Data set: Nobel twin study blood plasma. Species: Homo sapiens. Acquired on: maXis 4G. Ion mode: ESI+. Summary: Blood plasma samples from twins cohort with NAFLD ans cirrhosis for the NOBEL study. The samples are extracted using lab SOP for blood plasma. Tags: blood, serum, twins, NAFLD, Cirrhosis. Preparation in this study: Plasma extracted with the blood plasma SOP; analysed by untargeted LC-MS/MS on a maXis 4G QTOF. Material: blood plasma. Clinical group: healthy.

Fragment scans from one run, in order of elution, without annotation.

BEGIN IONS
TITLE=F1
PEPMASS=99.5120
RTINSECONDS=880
78.999 20
79.997 4
83.998 4
88.004 61
89.003 18
97.009 100
98.007 21
END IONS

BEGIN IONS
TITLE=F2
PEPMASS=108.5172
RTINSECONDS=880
78.999 17
79.995 12
83.995 12
88.004 55
88.121 4
89.006 13
91.009 18
93.956 8
97.009 100
98.016 40
99.006 15
100.011 14
105.992 19
106.014 67
END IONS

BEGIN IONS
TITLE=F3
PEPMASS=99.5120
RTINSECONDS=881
78.999 15
79.996 3
83.997 4
88.004 65
89.002 16
93.002 2
97.009 100
98.006 18
END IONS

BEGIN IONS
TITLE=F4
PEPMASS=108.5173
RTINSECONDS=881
78.999 22
83.995 26
88.004 83
88.946 2
89.005 9
93.954 7
97.009 100
98.011 36
100.011 5
101.028 3
106.015 51
107.015 15
END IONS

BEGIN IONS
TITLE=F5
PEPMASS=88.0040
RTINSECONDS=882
76.931 12
78.999 26
84.004 29
84.109 6
84.944 9
86.006 18
88.005 100
END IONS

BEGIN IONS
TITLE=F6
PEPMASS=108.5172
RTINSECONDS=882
75.947 9
77.999 13
78.999 16
79.931 5
83.995 6
87.006 41
88.004 73
89.013 6
93.003 5
93.956 4
96.010 32
97.009 89
98.013 100
100.013 5
106.013 39
106.987 4
END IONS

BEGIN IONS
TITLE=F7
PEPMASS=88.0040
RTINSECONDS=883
75.945 7
76.931 8
76.944 6
79.000 22
83.996 9
88.005 100
END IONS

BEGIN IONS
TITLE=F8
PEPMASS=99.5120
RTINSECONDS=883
78.999 14
79.997 4
83.997 3
87.004 3
88.004 63
89.002 11
93.002 1
96.008 1
97.009 100
98.007 24
END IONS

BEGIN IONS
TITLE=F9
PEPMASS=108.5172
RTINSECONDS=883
76.945 3
77.999 8
80.004 4
82.996 5
85.985 4
87.004 51
88.005 13
89.004 7
89.905 6
91.964 3
96.009 60
97.009 30
97.125 3
98.013 100
100.007 3
100.969 3
101.942 3
105.014 8
106.016 27
107.016 15
END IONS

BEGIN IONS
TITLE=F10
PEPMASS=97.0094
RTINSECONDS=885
77.998 66
87.006 100
88.001 98
90.948 39
END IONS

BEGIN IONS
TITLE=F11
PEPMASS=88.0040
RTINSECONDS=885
74.994 30
75.932 28
77.999 100
85.023 62
86.003 32
88.003 79
END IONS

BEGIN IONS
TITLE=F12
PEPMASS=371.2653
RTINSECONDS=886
81.068 10
118.921 20
143.877 7
156.979 7
159.966 6
162.946 18
180.959 10
181.079 8
198.965 10
226.146 7
236.244 8
239.147 7
248.826 7
257.013 8
257.135 10
258.039 14
264.270 20
275.146 8
296.814 7
300.849 7
322.877 8
371.264 100
END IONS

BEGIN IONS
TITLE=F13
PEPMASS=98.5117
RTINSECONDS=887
77.998 20
82.996 7
85.025 2
86.967 1
87.004 100
88.003 20
89.003 2
90.949 1
94.028 3
96.009 79
97.009 29
END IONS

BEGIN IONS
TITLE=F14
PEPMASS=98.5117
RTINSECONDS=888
77.998 13
78.999 2
79.017 2
81.999 1
82.996 4
84.000 1
86.005 3
87.004 100
88.003 8
88.023 6
89.001 1
95.011 2
96.009 81
97.009 14
END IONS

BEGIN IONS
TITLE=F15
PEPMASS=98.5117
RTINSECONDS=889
77.999 13
82.997 4
85.023 1
86.007 1
87.004 100
88.004 5
95.012 2
96.009 67
97.009 6
END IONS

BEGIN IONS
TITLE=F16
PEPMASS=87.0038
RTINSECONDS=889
76.018 39
76.999 24
87.006 100
END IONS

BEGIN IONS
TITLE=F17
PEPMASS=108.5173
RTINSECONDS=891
76.999 1
77.998 17
82.996 5
86.006 6
87.004 100
95.011 5
96.009 65
97.008 2
98.014 1
99.013 1
105.014 6
END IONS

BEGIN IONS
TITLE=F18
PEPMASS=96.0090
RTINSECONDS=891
75.012 16
77.002 20
78.001 5
86.007 87
87.004 100
88.951 20
92.997 17
93.019 16
96.010 55
END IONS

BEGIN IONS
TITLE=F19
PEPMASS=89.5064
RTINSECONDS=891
77.001 1
77.998 17
82.997 5
85.024 1
86.006 1
87.004 100
88.005 2
END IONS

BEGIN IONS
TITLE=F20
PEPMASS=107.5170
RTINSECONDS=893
77.001 12
77.999 17
81.998 8
84.015 18
86.006 100
87.003 63
88.929 14
89.007 7
90.900 3
93.071 2
95.012 42
95.934 5
96.010 54
97.954 11
98.013 11
99.946 4
100.956 4
104.019 14
105.037 6
END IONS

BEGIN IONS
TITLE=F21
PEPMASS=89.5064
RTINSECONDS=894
77.001 1
77.999 21
81.937 1
82.997 6
86.006 3
87.004 100
END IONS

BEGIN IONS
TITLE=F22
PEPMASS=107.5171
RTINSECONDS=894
75.008 4
77.001 13
77.041 4
77.998 7
81.999 3
83.000 4
86.006 100
86.033 4
86.070 4
87.004 49
88.931 11
89.939 4
90.900 6
90.948 3
95.011 51
96.009 33
98.010 14
99.014 3
104.015 9
104.037 4
105.015 10
105.039 5
END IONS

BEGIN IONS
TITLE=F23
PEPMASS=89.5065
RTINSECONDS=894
77.998 16
82.997 6
86.006 3
87.004 100
88.004 2
END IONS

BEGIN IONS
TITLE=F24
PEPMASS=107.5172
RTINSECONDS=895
75.008 12
77.002 27
77.999 18
81.939 8
81.999 12
82.996 11
85.007 9
86.005 100
87.003 43
88.003 10
88.931 25
88.951 8
89.872 9
90.948 7
91.996 11
94.027 4
95.012 100
96.009 47
97.971 15
98.010 10
99.945 7
104.014 6
END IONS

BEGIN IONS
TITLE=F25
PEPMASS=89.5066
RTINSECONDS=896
77.998 16
82.996 3
85.023 1
86.004 2
87.004 100
88.005 2
END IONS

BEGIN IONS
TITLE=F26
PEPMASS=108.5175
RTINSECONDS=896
77.001 2
77.999 12
82.996 3
86.006 7
87.004 100
90.947 1
95.012 5
96.009 66
98.015 3
99.014 4
104.017 1
105.015 8
END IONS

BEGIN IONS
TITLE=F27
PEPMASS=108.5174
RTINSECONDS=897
77.000 3
77.999 14
81.936 2
82.996 4
86.007 5
87.004 100
95.011 3
96.009 67
98.016 3
99.013 3
99.949 1
105.015 6
END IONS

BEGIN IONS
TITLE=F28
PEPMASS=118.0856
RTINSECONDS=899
76.931 18
85.017 10
87.005 18
88.933 49
89.969 10
90.903 26
96.014 17
96.033 12
97.932 11
97.952 11
100.929 11
102.948 12
105.039 19
106.033 13
106.943 17
107.020 21
108.017 27
113.963 68
114.024 10
115.945 19
115.962 19
118.086 100
END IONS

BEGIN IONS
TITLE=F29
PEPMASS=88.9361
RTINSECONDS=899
77.997 21
78.928 7
81.937 33
86.006 15
87.004 100
END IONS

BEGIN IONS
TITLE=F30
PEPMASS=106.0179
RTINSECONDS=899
79.942 16
85.005 21
86.007 76
86.935 13
87.005 19
87.029 12
87.899 11
87.923 10
88.932 100
89.101 9
89.939 25
90.947 10
91.021 5
93.020 18
95.012 20
96.006 22
97.966 10
END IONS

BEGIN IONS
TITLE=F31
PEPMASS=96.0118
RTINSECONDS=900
76.932 1
77.001 2
77.934 1
77.998 29
81.939 2
82.997 4
86.006 12
87.004 100
90.947 3
93.992 1
96.009 33
END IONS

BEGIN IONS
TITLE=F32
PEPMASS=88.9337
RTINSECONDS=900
77.999 34
81.938 22
82.997 7
87.004 100
88.934 4
END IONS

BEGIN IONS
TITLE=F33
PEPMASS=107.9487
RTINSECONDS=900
77.002 4
77.999 22
78.998 1
79.944 3
81.937 17
82.997 3
86.007 10
87.004 100
88.006 1
88.931 4
89.962 2
90.902 2
90.946 5
95.012 4
96.009 28
97.010 3
97.971 2
99.013 4
99.948 5
100.941 2
105.012 2
105.933 2
END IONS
